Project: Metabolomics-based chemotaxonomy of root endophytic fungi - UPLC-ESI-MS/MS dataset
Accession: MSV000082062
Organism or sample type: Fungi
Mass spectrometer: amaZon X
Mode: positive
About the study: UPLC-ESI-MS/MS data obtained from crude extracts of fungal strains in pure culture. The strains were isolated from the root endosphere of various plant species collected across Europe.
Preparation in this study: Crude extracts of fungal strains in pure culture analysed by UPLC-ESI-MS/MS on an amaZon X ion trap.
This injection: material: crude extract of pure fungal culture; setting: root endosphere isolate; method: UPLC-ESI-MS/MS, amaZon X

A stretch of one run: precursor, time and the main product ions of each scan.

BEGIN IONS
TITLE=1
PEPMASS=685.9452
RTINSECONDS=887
287.835 59
312.991 32
377.022 37
405.053 32
421.052 50
422.366 38
433.022 52
459.054 83
489.022 81
585.459 38
602.427 37
603.240 60
605.275 48
616.552 100
640.182 76
640.558 58
641.243 47
645.397 69
653.468 39
669.309 46
669.520 45
670.397 39
END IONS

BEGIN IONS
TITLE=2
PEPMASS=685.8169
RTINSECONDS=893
196.084 47
330.084 23
393.084 20
410.209 18
429.209 35
429.928 35
430.928 22
458.928 35
476.178 33
487.991 48
489.206 45
503.991 70
515.084 48
515.364 21
574.209 18
598.397 19
603.363 54
605.272 24
639.487 85
640.272 74
641.164 20
667.303 100
END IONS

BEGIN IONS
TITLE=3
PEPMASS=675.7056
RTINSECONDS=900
217.921 45
218.964 14
284.834 14
321.241 14
336.070 100
362.803 24
405.053 14
419.039 29
496.303 45
502.097 17
503.459 14
517.237 17
541.055 15
549.184 91
555.147 18
563.365 25
593.309 37
594.428 20
595.398 28
602.545 46
606.294 18
630.272 13
END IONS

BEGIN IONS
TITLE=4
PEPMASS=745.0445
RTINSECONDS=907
415.116 6
431.085 6
475.115 5
502.397 5
505.178 6
516.234 6
539.056 6
573.278 6
574.084 6
608.304 6
609.335 13
611.408 10
613.490 6
661.216 10
662.490 6
663.497 9
664.378 100
665.257 15
667.389 7
687.459 8
707.709 6
728.428 11
END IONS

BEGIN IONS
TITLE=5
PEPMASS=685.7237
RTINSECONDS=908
258.834 41
269.053 48
309.178 23
405.272 25
406.084 23
409.028 23
459.078 41
470.116 25
501.241 28
502.334 21
514.178 27
515.272 23
583.397 31
603.297 26
604.706 31
610.365 27
617.414 100
618.460 35
626.428 39
640.229 47
641.155 24
667.366 21
END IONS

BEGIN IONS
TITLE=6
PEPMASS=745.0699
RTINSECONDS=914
255.084 40
262.990 15
288.272 32
330.992 36
386.053 16
417.053 13
459.741 23
487.156 23
539.116 30
547.085 22
551.227 42
571.405 58
573.303 55
629.210 16
661.368 16
662.382 44
664.365 100
664.661 25
665.451 52
676.335 28
700.397 51
743.533 40
END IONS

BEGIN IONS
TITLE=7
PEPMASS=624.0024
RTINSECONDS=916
182.990 24
189.991 31
213.241 66
304.959 24
311.897 25
336.116 52
355.022 26
358.866 100
367.085 71
371.021 29
458.124 39
480.991 71
510.991 70
512.928 76
513.210 24
513.526 41
522.366 60
540.084 33
541.211 47
545.240 27
562.209 50
607.397 68
END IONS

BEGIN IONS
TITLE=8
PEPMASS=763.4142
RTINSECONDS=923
413.111 28
414.145 9
505.205 5
529.208 93
530.265 45
531.219 4
543.205 6
546.222 4
547.248 42
548.149 20
549.296 5
561.749 3
562.346 3
575.272 3
590.490 4
647.335 3
664.258 3
681.372 100
682.319 62
683.357 12
760.421 9
760.875 8
END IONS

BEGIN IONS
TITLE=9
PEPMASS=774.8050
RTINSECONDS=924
346.196 100
468.178 57
494.150 78
504.140 52
508.182 36
517.178 42
524.176 30
552.209 32
578.272 45
589.181 25
591.022 27
599.147 31
608.241 28
612.391 54
613.446 29
624.522 49
635.478 34
704.272 31
705.475 28
735.553 28
756.511 35
757.466 65
END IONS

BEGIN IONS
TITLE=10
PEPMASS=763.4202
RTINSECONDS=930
397.991 23
467.324 38
473.053 39
499.209 88
505.336 62
530.246 54
531.180 69
563.120 96
573.429 26
579.178 30
579.370 24
613.432 33
637.444 47
668.303 24
681.125 70
682.053 30
682.334 100
683.372 39
703.366 97
726.730 43
743.441 26
747.334 30
END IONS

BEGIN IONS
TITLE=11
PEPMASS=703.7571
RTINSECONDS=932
223.927 35
264.991 60
349.897 33
355.053 36
356.116 40
393.928 40
435.001 40
477.053 33
482.366 41
517.272 51
523.371 40
539.425 56
569.232 40
575.210 40
577.261 62
586.394 100
620.115 45
620.992 31
647.272 41
657.460 58
669.710 75
701.366 60
END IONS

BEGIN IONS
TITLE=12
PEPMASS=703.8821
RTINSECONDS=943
262.951 18
284.997 6
286.896 3
389.116 4
404.110 2
418.993 42
419.932 9
420.980 4
425.053 4
503.147 3
525.240 4
553.209 2
569.251 100
570.256 25
571.239 3
577.194 10
621.323 13
622.354 4
623.245 6
657.296 3
685.275 8
701.340 6
END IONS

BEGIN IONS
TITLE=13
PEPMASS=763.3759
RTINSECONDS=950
415.119 5
448.153 7
470.897 2
519.120 2
545.965 4
549.180 3
561.303 4
562.362 2
564.247 2
681.102 5
681.360 24
682.373 100
683.035 6
683.289 13
684.271 2
708.053 6
715.399 3
731.366 3
758.491 3
760.148 4
END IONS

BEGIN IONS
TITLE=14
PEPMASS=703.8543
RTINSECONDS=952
268.085 14
300.959 44
336.866 22
419.027 100
447.085 13
451.306 20
529.524 19
531.334 36
532.084 32
533.368 46
569.291 71
570.059 35
570.462 19
618.459 25
620.398 39
621.306 67
623.210 14
635.241 37
635.531 15
642.397 15
645.303 35
687.148 26
END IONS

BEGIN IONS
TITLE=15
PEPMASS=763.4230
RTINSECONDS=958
235.991 8
345.929 4
426.895 4
448.991 6
480.191 100
481.152 20
482.215 56
498.264 20
500.242 33
500.717 5
501.086 16
505.146 4
506.084 14
587.209 6
681.356 26
681.932 16
682.419 80
682.968 7
683.196 13
683.466 4
697.553 6
706.055 8
END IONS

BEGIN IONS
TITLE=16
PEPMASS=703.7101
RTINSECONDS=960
264.990 37
280.115 41
350.027 97
368.022 41
389.053 45
396.272 45
419.928 30
433.053 45
438.240 28
531.115 35
551.397 39
569.266 44
570.303 54
571.929 40
578.303 41
620.618 58
621.254 89
622.336 40
657.365 29
666.521 28
686.428 54
701.709 100
END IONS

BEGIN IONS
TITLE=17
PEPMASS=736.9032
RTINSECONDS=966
236.005 10
276.115 6
456.193 100
457.192 26
458.281 3
474.232 28
475.272 11
480.162 39
481.347 5
498.156 11
511.616 4
538.383 18
539.345 11
556.167 5
574.248 4
574.526 10
575.426 5
595.455 4
654.257 22
654.456 3
655.330 9
656.348 4
END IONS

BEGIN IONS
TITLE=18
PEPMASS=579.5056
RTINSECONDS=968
214.927 3
226.877 100
232.053 2
240.958 3
249.084 5
299.865 7
337.384 18
395.959 6
405.240 5
439.084 6
513.584 16
536.333 3
END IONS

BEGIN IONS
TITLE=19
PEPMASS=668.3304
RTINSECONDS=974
530.231 2
531.265 4
586.330 50
587.327 100
588.331 27
589.159 3
END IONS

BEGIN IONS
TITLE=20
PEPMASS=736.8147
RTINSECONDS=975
236.014 30
393.152 5
414.010 4
456.145 100
457.167 46
474.142 53
475.267 17
480.218 32
481.130 16
482.201 5
498.231 20
539.396 6
553.335 5
557.244 4
558.459 8
616.432 4
654.019 9
654.275 38
655.122 10
655.358 7
656.272 4
720.994 6
END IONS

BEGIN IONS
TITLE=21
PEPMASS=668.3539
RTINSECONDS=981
212.990 18
286.990 10
315.022 30
330.991 22
331.959 28
369.022 30
400.334 20
418.897 18
453.334 12
533.365 13
539.959 23
560.522 41
568.491 25
579.490 18
586.084 18
586.273 36
586.990 18
587.292 100
587.629 41
588.312 38
648.429 17
666.572 22
END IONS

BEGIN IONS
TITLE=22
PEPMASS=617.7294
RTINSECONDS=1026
232.990 44
245.927 17
248.990 31
251.084 22
279.135 5
283.022 59
317.866 57
335.081 6
339.084 50
360.967 56
361.144 100
362.069 75
396.210 14
433.084 59
458.247 64
487.111 11
491.271 18
515.209 24
525.267 10
536.113 8
END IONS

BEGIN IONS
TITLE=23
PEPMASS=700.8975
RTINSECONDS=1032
282.227 3
300.118 3
635.585 2
636.303 2
646.629 5
647.589 3
654.281 3
664.439 14
664.660 5
665.264 2
665.589 5
666.685 3
681.569 2
682.159 2
682.605 100
683.578 55
684.609 14
END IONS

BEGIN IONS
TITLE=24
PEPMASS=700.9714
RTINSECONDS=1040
396.991 3
406.287 4
647.547 4
664.664 10
665.667 10
682.563 100
683.581 29
684.590 6
END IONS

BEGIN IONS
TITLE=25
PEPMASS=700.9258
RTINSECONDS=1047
209.022 2
300.135 4
424.300 3
441.865 4
646.537 8
647.315 5
647.568 4
664.551 20
665.533 3
682.596 100
683.022 2
683.649 58
684.456 10
END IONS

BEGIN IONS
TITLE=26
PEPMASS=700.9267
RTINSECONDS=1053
282.207 3
316.990 8
362.116 11
365.187 4
365.337 3
424.084 2
504.243 5
515.127 5
634.460 2
646.679 6
664.667 15
665.397 4
665.864 4
682.640 100
683.043 5
683.579 53
684.480 11
END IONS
